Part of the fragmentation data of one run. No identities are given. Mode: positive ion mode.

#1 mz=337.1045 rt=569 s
81.066	3
85.103	6
158.007	4
170.015	5
175.998	4
187.206	5
188.011	4
199.051	5
202.035	6
220.885	4
255.098	5
288.095	7
288.851	4
290.848	4
294.156	7
303.886	4
311.885	5
315.853	4
332.826	4
335.194	3
335.233	5
337.104	100

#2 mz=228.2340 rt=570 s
95.087	7
135.946	10
142.988	7
145.927	3
145.954	6
181.950	5
183.109	6
183.956	4
186.954	14
203.891	5
204.956	5
204.978	11
209.181	6
213.139	4
228.230	100

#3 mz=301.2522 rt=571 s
95.084	5
135.119	5
142.125	4
157.140	4
163.043	7
167.182	5
170.043	4
178.792	7
178.833	6
179.129	7
181.194	4
188.137	7
191.184	5
198.151	4
216.090	5
232.884	4
258.141	6
258.283	5
261.892	5
265.250	6
266.259	10
267.263	4
282.278	100
283.284	34
301.252	84

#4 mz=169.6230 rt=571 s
89.944	44
109.528	100
116.800	70
153.126	74
160.618	77
169.622	63

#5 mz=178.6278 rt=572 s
108.954	59
122.095	100
126.949	50
136.110	94
155.936	56
168.012	66

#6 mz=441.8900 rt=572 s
97.101	5
158.093	4
162.905	8
169.847	4
179.131	5
188.120	4
228.962	5
230.104	4
289.740	6
301.253	100
301.755	40
302.257	19
303.245	5
310.261	8
314.272	13
321.768	6
404.192	4
441.890	85

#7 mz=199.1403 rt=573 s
104.915	62
117.912	81
126.127	70
157.174	51
158.953	54
164.152	70
170.047	51
176.966	84
180.146	54
180.965	73
181.163	100
188.059	57
188.134	62
190.138	84
195.076	57
199.140	43

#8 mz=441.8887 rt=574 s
127.012	5
156.978	5
158.956	8
179.129	6
182.171	8
188.133	5
208.077	5
236.125	5
247.217	5
283.285	5
300.200	5
301.218	15
301.255	100
301.755	38
304.291	7
310.259	5
310.753	9
319.174	5
320.222	5
322.278	7
325.165	7
337.204	9
340.230	5
377.197	6
399.218	9
421.357	6
423.203	6
441.892	55

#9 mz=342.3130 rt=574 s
97.100	4
100.075	5
121.102	6
125.098	4
149.135	5
178.835	4
189.134	5
220.895	5
242.086	4
247.240	10
247.283	5
265.259	11
282.278	85
283.279	6
301.187	4
301.254	100
301.757	18
302.754	6
310.753	4

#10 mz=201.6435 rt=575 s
81.066	20
83.083	11
114.954	21
119.949	26
132.966	22
135.984	20
169.110	29
178.112	45
178.207	15
178.888	29
178.982	13
178.992	18
179.132	100
185.136	16
185.208	25
188.137	53
190.132	75
190.800	10
192.015	15
196.000	29
197.987	17
199.143	26

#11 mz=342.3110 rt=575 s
157.002	5
164.101	6
172.009	7
177.939	8
178.842	6
186.022	6
189.033	5
192.995	6
219.102	7
219.218	7
222.126	7
225.192	7
265.254	10
282.279	100
282.690	5
283.281	22
284.280	6
299.267	7
301.221	9
301.254	54
301.752	26
302.250	9
304.058	6
305.067	6
321.220	6
337.204	7
340.073	5
340.297	5

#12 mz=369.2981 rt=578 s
82.949	7
211.051	3
216.183	3
234.036	3
251.934	5
257.102	4
265.126	8
280.951	3
282.048	5
300.854	4
308.112	2
326.821	4
339.245	9
351.102	4
365.991	2
369.299	100

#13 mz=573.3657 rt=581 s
95.086	10
169.085	9
183.171	7
187.098	73
188.101	11
208.922	8
221.154	8
229.912	7
241.213	100
242.228	20
245.135	7
272.846	7
317.764	11
321.931	12
366.325	7
373.186	30
427.308	17
437.724	8
442.160	8
460.760	9
494.792	7
528.001	7
533.141	11
537.019	7
538.010	7
539.510	7
550.513	8
561.735	7

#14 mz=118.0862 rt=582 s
76.932	4
118.087	100

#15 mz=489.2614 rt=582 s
95.084	7
102.928	6
149.130	5
155.095	3
159.907	4
162.991	4
181.855	5
185.022	7
204.023	4
235.045	3
261.173	4
333.302	4
333.888	3
337.139	4
344.833	6
352.037	8
380.258	3
405.708	3
424.158	4
425.780	3
429.242	4
432.048	3
440.286	5
441.412	3
443.730	4
461.796	5
484.780	5
489.260	100

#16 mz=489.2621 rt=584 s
149.002	10
164.025	8
175.147	11
177.055	12
177.999	6
185.000	13
185.020	11
201.161	8
206.043	14
231.117	10
237.961	7
241.002	7
251.036	9
281.218	9
299.051	8
300.891	8
345.954	8
404.260	7
405.702	10
428.838	7
429.194	12
433.991	8
439.816	6
443.208	6
445.841	8
453.131	8
487.293	7
489.261	100

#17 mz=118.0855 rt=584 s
87.004	5
94.944	2
95.859	2
96.936	4
106.022	3
118.085	100

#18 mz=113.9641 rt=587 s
89.949	29
90.004	32
90.950	25
100.005	82
113.963	100

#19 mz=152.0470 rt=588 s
84.054	12
110.076	10
111.066	11
142.968	5
148.981	8
152.048	100

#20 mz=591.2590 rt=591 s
393.276	2
397.142	2
415.199	2
429.209	2
430.217	2
432.215	2
442.208	3
443.227	2
444.238	5
445.197	2
445.244	2
446.230	2
458.241	3
472.222	4
473.230	2
474.247	3
485.235	4
486.239	2
487.246	4
488.253	4
489.247	2
530.233	5
531.242	3
532.249	4
533.248	2
542.790	2
589.240	12
591.260	100

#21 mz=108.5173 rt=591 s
97.010	79
98.017	100
100.015	92

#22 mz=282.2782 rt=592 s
81.071	37
83.085	61
86.059	48
97.066	63
111.115	39
121.102	100
127.112	78
128.109	59
149.136	43
152.144	52
164.152	41
165.074	61
170.153	65
176.108	57
189.876	52
191.141	46
202.902	57
208.885	35
210.919	41
217.861	28
236.885	72
238.919	28
247.235	48
256.869	50
257.957	33
259.902	80
261.895	43
265.263	57

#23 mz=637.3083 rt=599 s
105.035	1
141.072	1
147.118	5
148.121	2
242.227	2
253.068	2
254.976	1
260.997	1
329.289	2
337.025	20
338.024	3
355.009	2
393.092	15
461.795	1
469.121	2
513.477	2
525.177	9
526.181	3
553.574	2
559.247	2
570.674	1
581.243	28
582.247	10
583.222	2
584.531	1
616.001	1
635.748	2
637.306	100

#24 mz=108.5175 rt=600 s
87.003	54
96.011	31
97.012	18
98.013	100
106.013	19

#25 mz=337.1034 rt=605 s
85.100	4
123.107	5
128.872	10
149.060	5
180.088	4
203.036	7
205.107	7
209.182	5
221.032	6
241.246	6
242.211	6
243.057	5
254.125	4
257.244	4
291.728	5
292.204	4
296.192	6
297.204	4
297.274	4
300.144	6
314.204	5
315.815	5
325.832	4
326.901	6
331.228	17
332.161	8
335.221	4
337.106	100

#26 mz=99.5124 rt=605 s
86.955	13
87.007	39
87.054	13
88.006	20
88.024	22
88.990	17
96.010	38
97.010	100
98.007	38

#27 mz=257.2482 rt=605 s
75.045	11
83.086	6
85.099	7
89.061	9
90.063	11
95.066	7
103.076	19
121.098	6
123.118	6
129.093	6
135.104	6
139.887	7
159.138	9
163.138	6
171.127	6
174.899	4
179.942	6
187.175	7
210.882	7
215.200	6
231.119	5
233.898	5
241.907	7
246.907	5
251.912	12
253.908	9
254.907	6
257.245	100

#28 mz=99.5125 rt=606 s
87.004	41
88.004	74
89.006	30
97.009	100

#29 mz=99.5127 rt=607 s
74.936	19
87.004	50
88.023	30
91.011	19
96.009	100
97.007	58
97.026	12
98.007	20

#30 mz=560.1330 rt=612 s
133.090	3
187.080	3
223.065	6
224.066	6
225.054	7
226.046	4
227.049	3
228.054	2
287.007	3
289.998	2
298.081	2
299.042	3
300.065	5
301.074	4
302.050	4
356.067	2
357.070	9
358.078	7
372.099	4
373.103	6
374.094	10
375.098	5
422.737	2
433.435	3
439.751	3
497.789	3
497.978	3
560.133	100

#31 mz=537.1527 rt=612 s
188.847	11
209.013	12
223.038	11
223.065	66
224.071	21
225.044	82
226.024	12
226.043	11
227.042	19
236.965	11
257.144	10
283.028	13
285.009	79
286.005	25
287.014	18
297.078	39
299.059	77
300.055	18
303.016	17
355.070	88
356.071	38
357.071	32
371.100	100
372.096	52
373.104	43
374.086	11
379.698	11
535.273	15

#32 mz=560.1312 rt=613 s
91.060	4
140.070	3
169.049	5
225.058	7
226.054	5
227.040	12
241.952	4
268.991	6
283.051	4
287.003	7
289.236	4
299.062	12
300.070	4
301.056	7
348.842	5
357.057	5
358.065	7
373.095	5
374.052	5
374.103	16
375.111	6
376.092	7
384.470	4
398.832	4
467.801	4
508.141	4
558.432	6
560.129	100

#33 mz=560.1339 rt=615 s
99.076	13
149.043	14
181.058	9
224.060	11
225.064	23
228.912	14
229.090	13
244.927	10
268.919	14
274.973	9
275.233	13
284.293	10
285.024	10
300.075	13
302.061	21
306.272	20
339.013	11
358.036	15
368.035	10
373.174	11
459.174	11
468.183	11
478.147	12
493.747	11
494.175	14
516.127	14
557.423	13
560.130	100

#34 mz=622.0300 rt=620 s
227.923	3
245.933	3
248.066	3
248.978	3
289.245	3
290.931	3
291.941	4
292.915	3
310.013	3
328.949	3
331.952	3
334.930	3
337.138	3
351.946	3
367.692	3
373.960	3
393.975	7
395.961	3
420.936	3
455.969	3
469.351	3
475.994	3
522.061	3
540.011	3
558.016	6
603.131	3
605.981	5
622.029	100

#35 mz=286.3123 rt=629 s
134.982	9
182.896	8
192.872	10
210.883	13
217.021	10
228.889	13
231.886	10
233.896	17
235.937	10
238.861	10
241.884	16
244.886	9
246.169	10
251.909	26
256.891	26
261.868	12
261.897	58
262.898	21
263.891	20
273.097	11
279.905	45
281.902	28
282.889	15
284.308	17
286.313	100

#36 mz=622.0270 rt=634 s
149.137	5
293.290	5
310.310	100
311.312	23
540.010	7
622.029	67

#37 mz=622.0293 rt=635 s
293.277	4
310.310	100
311.314	31
622.028	47

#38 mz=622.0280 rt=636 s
99.081	4
100.077	5
139.110	3
149.058	3
169.960	4
245.926	4
245.950	4
248.980	3
275.255	3
287.937	5
289.907	3
290.921	9
293.285	5
310.313	60
311.310	15
311.944	5
329.954	6
365.133	3
394.975	4
408.138	4
475.983	6
476.075	5
477.998	5
479.381	3
539.993	6
540.034	6
567.040	4
622.031	100

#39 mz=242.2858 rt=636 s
115.965	11
116.970	14
133.964	9
177.948	10
194.058	7
198.972	8
203.889	8
212.894	11
224.846	8
225.900	5
242.282	100

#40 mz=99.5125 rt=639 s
83.993	12
87.005	11
88.005	40
89.002	9
96.009	35
97.009	100
98.008	10

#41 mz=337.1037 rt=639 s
85.099	9
97.100	6
152.154	7
154.124	7
167.065	6
175.149	9
184.890	4
196.851	4
204.867	5
215.883	9
223.194	4
245.222	7
262.955	8
265.169	8
268.964	8
272.862	4
277.297	7
288.880	5
292.894	10
294.111	7
302.286	6
310.850	9
312.893	5
317.171	12
319.296	15
335.129	6
335.261	9
337.108	100

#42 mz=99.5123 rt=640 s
88.006	25
89.952	6
96.006	6
97.011	100
97.031	7
98.007	11

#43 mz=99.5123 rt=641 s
78.996	16
87.002	20
88.003	36
96.014	12
97.009	100

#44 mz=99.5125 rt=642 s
88.005	50
88.025	9
90.949	7
92.945	7
93.001	7
93.952	9
97.008	100
98.008	7

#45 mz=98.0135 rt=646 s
78.997	58
86.947	44
88.005	100
95.012	63
96.011	21
98.014	69

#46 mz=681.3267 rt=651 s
163.078	9
164.116	12
175.133	13
190.995	10
197.085	9
236.127	9
431.188	10
447.220	16
454.184	9
462.735	13
474.228	15
488.586	10
505.197	9
516.208	13
519.236	13
534.255	15
575.267	60
576.268	24
586.603	11
588.727	9
593.278	9
603.249	11
634.259	9
635.281	100
636.300	34
637.283	10
638.296	9
643.316	9

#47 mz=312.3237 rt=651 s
88.068	8
95.082	11
109.064	11
123.119	7
149.044	9
161.959	10
163.040	8
250.868	6
269.299	13
282.821	4
293.259	4
299.902	8
310.149	6
310.302	6
312.325	100

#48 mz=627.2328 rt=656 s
167.029	3
176.130	4
195.123	3
233.107	3
422.088	4
459.218	7
466.174	3
479.156	14
481.172	7
486.674	3
490.234	4
494.193	4
495.194	6
498.208	3
524.145	4
529.755	3
531.242	4
533.277	4
539.191	6
553.220	3
566.175	4
567.208	13
568.221	6
569.210	4
591.263	3
600.253	3
625.378	3
627.235	100

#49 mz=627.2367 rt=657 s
118.101	4
349.756	3
358.746	3
429.165	5
451.178	3
459.219	11
460.193	4
461.218	3
474.962	3
479.167	4
480.174	8
489.231	4
493.187	8
496.190	6
498.183	3
508.193	4
530.216	4
533.256	3
539.181	12
541.193	3
548.277	5
553.204	4
567.210	17
568.222	6
569.237	5
624.025	7
625.393	3
627.238	100

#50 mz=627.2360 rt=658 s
101.055	7
138.007	7
147.117	7
184.885	6
269.131	7
274.902	8
315.840	7
347.804	6
394.175	7
413.171	6
420.736	7
432.235	7
479.171	11
480.182	6
485.201	8
500.975	9
501.906	7
531.255	7
550.795	6
552.211	7
567.192	12
567.216	11
568.207	9
569.203	11
591.261	13
611.450	7
625.345	6
627.238	100

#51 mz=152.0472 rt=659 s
115.964	14
125.077	14
133.925	10
135.927	7
146.026	4
152.047	100

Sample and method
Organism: Citrus sinensis
Instrument: maXis 4G
Preparation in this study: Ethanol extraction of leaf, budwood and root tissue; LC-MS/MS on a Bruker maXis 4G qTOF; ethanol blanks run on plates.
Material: Budwood
Strain: Ruby Red scion
Health: Non-Survivor
Disease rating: 1
Genotype: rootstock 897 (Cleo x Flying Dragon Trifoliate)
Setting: orchard grove
Extract: ethanol
Title: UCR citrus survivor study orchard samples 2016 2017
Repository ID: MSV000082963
